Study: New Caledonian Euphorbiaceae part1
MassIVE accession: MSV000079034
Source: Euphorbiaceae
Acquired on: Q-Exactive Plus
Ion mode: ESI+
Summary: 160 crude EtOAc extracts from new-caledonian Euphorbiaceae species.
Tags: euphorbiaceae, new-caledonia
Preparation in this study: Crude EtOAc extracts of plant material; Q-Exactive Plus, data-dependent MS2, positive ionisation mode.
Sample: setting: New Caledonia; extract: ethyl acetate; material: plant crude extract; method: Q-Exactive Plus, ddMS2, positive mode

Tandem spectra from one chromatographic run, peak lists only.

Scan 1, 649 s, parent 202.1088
  m=93.0452 h=54
  m=120.0558 h=147
  m=121.0643 h=41
  m=161.0821 h=1000
  m=162.0872 h=55
  m=179.0930 h=60
  m=202.1089 h=127

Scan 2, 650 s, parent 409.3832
  m=63.8884 h=297
  m=67.0548 h=68
  m=69.0704 h=145
  m=81.0703 h=500
  m=83.0857 h=135
  m=93.0702 h=92
  m=95.0858 h=1000
  m=97.1013 h=70
  m=107.0856 h=239
  m=109.1013 h=767
  m=111.1168 h=92
  m=119.0856 h=73
  m=121.1012 h=366
  m=123.1169 h=377
  m=133.1012 h=103
  m=135.1169 h=207
  m=137.1324 h=679
  m=147.1168 h=119
  m=149.1324 h=217
  m=161.1323 h=127
  m=163.1481 h=176
  m=177.1632 h=105
  m=189.1640 h=64
  m=191.1788 h=136
  m=203.1792 h=80
  m=205.1956 h=70
  m=217.1952 h=70
  m=231.2112 h=124

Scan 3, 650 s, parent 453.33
  m=187.0364 h=783
  m=188.0410 h=44
  m=201.8642 h=51
  m=208.8822 h=165
  m=226.8932 h=301
  m=280.8674 h=51
  m=285.8159 h=216
  m=287.8311 h=113
  m=290.7959 h=50
  m=291.8043 h=163
  m=308.8074 h=724
  m=309.8150 h=123
  m=314.8191 h=42
  m=318.7916 h=1000
  m=319.7972 h=40
  m=325.8108 h=272
  m=326.8179 h=207
  m=336.8026 h=954
  m=354.8120 h=44
  m=359.8159 h=129
  m=363.7895 h=132
  m=381.7989 h=117
  m=453.3313 h=100

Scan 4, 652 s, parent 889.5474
  m=69.0705 h=60
  m=83.0860 h=44
  m=461.1952 h=45
  m=487.2134 h=154
  m=489.2325 h=63
  m=505.2228 h=144
  m=506.2291 h=53
  m=517.2211 h=158
  m=523.2368 h=48
  m=532.2434 h=42
  m=533.2175 h=1000
  m=534.2155 h=183
  m=543.2013 h=45
  m=550.2324 h=43
  m=551.2331 h=66
  m=561.2130 h=196
  m=562.2167 h=51
  m=592.2594 h=45
  m=593.2404 h=161
  m=594.2787 h=70
  m=611.2487 h=65

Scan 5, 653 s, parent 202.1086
  m=63.9352 h=80
  m=79.0294 h=50
  m=93.0450 h=57
  m=120.0557 h=180
  m=121.0637 h=49
  m=161.0819 h=1000
  m=162.0863 h=45
  m=179.0925 h=59
  m=202.1084 h=113

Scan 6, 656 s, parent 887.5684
  m=459.2176 h=494
  m=460.2231 h=194
  m=461.2310 h=130
  m=473.2332 h=368
  m=474.2382 h=89
  m=487.2498 h=221
  m=503.2433 h=82
  m=515.2445 h=239
  m=516.2481 h=93
  m=517.2615 h=168
  m=519.2364 h=120
  m=531.2344 h=86
  m=533.2548 h=685
  m=534.2596 h=173
  m=535.2712 h=81
  m=547.2731 h=168
  m=549.2499 h=80
  m=575.2650 h=440
  m=576.2679 h=110
  m=592.2670 h=191
  m=593.2755 h=805
  m=594.2794 h=203
  m=799.5556 h=104
  m=809.5347 h=212
  m=810.5388 h=103
  m=827.5461 h=1000
  m=828.5496 h=415
  m=887.5659 h=940

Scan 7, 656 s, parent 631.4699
  m=63.9385 h=137
  m=235.0938 h=1000
  m=236.0969 h=60
  m=631.4661 h=117

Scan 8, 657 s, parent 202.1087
  m=79.0294 h=43
  m=93.0451 h=50
  m=120.0558 h=142
  m=121.0633 h=41
  m=134.0712 h=50
  m=161.0820 h=1000
  m=162.0878 h=48
  m=179.0925 h=67
  m=202.1084 h=123

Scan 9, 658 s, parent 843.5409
  m=477.2688 h=41
  m=491.2062 h=76
  m=492.2098 h=53
  m=503.2441 h=1000
  m=504.2477 h=205
  m=521.2549 h=303
  m=522.2575 h=69
  m=537.2516 h=59
  m=565.2448 h=343
  m=566.2456 h=86

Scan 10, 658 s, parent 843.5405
  m=477.2666 h=58
  m=491.2053 h=70
  m=492.2120 h=82
  m=503.2440 h=1000
  m=504.2475 h=542
  m=505.2559 h=53
  m=521.2551 h=293
  m=522.2581 h=156
  m=537.2507 h=63
  m=565.2440 h=292
  m=566.2485 h=188

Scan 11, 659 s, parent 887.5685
  m=459.2181 h=389
  m=460.2225 h=149
  m=461.2334 h=137
  m=473.2333 h=278
  m=487.2522 h=146
  m=515.2439 h=189
  m=517.2626 h=110
  m=519.2398 h=94
  m=520.2442 h=68
  m=531.2403 h=97
  m=533.2546 h=816
  m=534.2585 h=242
  m=547.2761 h=132
  m=549.2505 h=476
  m=550.2538 h=123
  m=575.2645 h=318
  m=576.2646 h=73
  m=592.2681 h=313
  m=593.2758 h=1000
  m=594.2787 h=253
  m=608.2624 h=111
  m=609.2689 h=373
  m=610.2777 h=82
  m=799.5510 h=79
  m=809.5346 h=194
  m=827.5469 h=646
  m=828.5490 h=326
  m=887.5663 h=662

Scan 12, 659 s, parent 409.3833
  m=57.0705 h=60
  m=69.0705 h=175
  m=81.0704 h=468
  m=83.0860 h=108
  m=93.0703 h=101
  m=95.0859 h=1000
  m=107.0858 h=180
  m=109.1015 h=744
  m=111.1169 h=146
  m=119.0858 h=106
  m=121.1012 h=290
  m=123.1168 h=321
  m=133.1009 h=109
  m=135.1167 h=211
  m=137.1323 h=524
  m=147.1169 h=143
  m=149.1323 h=304
  m=161.1325 h=149
  m=163.1484 h=151
  m=175.1481 h=104
  m=177.1641 h=61
  m=189.1635 h=54
  m=191.1801 h=112
  m=203.1792 h=163
  m=217.1948 h=100
  m=231.2108 h=147
  m=271.2416 h=54
  m=409.3808 h=126

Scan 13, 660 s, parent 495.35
  m=63.9488 h=214
  m=63.9526 h=231
  m=81.0703 h=60
  m=109.1012 h=46
  m=208.8825 h=63
  m=226.8941 h=150
  m=280.8678 h=42
  m=285.8156 h=221
  m=291.8037 h=146
  m=308.8066 h=285
  m=309.8141 h=198
  m=317.2089 h=170
  m=318.7919 h=890
  m=319.7970 h=158
  m=325.8101 h=210
  m=326.8171 h=122
  m=336.8028 h=1000
  m=337.8024 h=60
  m=359.8167 h=69
  m=363.7892 h=59
  m=381.7996 h=169
  m=408.7843 h=54
  m=426.7981 h=107
  m=439.8426 h=52

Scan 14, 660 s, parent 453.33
  m=63.8850 h=391
  m=187.0365 h=1000
  m=188.0405 h=105
  m=208.8828 h=232
  m=226.8932 h=293
  m=280.8675 h=52
  m=285.8153 h=267
  m=287.8297 h=47
  m=290.7979 h=48
  m=291.8055 h=187
  m=298.8228 h=41
  m=307.7997 h=49
  m=308.8075 h=795
  m=309.8142 h=162
  m=318.7920 h=993
  m=319.7969 h=55
  m=325.8110 h=273
  m=326.8170 h=224
  m=336.8026 h=861
  m=343.8214 h=55
  m=359.8155 h=87
  m=363.7910 h=177
  m=381.7997 h=125
  m=453.3296 h=159
